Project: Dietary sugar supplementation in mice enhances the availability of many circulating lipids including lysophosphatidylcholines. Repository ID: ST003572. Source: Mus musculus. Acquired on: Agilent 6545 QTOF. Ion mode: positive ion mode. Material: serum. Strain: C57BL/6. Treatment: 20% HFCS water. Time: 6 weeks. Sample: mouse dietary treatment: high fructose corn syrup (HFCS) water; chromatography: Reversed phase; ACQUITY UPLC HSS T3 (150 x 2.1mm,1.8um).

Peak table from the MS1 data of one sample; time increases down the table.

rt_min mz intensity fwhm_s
5.73 357.4 3.8e2 4
5.74 610.8 3.3e2 10
5.76 510.4 8.9e2 8
5.77 716.4 5.1e2 95
5.77 465.4 4.5e2 21
5.77 620.4 3.9e2 9
5.77 1320.7 3.8e2 71
5.78 672.4 3.3e2 9
5.78 748.8 9.2e2 10
5.79 293.3 9.8e2 8
5.79 424.4 8.8e2 11
5.79 286.3 7.8e2 8
5.80 482.4 2.3e3 16
5.80 336.3 9.8e2 7
5.80 263.2 3.6e2 7
5.81 314.2 1.2e3 7
5.82 549.4 8.7e2 8
5.82 892.5 4.1e2 41
5.83 321.2 2.1e3 8
5.83 512.4 8.1e2 8
5.83 299.3 5.4e2 7
5.83 294.3 3.6e2 3
5.84 281.2 1.6e3 7
5.84 820.5 3.5e2 14
5.85 314.3 3.7e2 9
5.88 438.4 1.9e3 17
5.88 483.4 7.0e2 11
5.90 482.4 9.8e2 9
5.91 439.4 6.4e2 25
5.91 443.3 4.6e2 19
5.94 380.3 3.3e2 7
5.95 464.4 5.0e2 27
5.95 195.1 4.2e2 8
5.95 484.4 3.5e2 15
5.95 462.8 3.4e2 10
5.96 357.4 1.2e3 15
5.96 1166.7 3.5e2 42
5.97 283.3 1.1e3 2
5.98 468.4 8.9e2 7
5.98 338.4 7.4e2 11
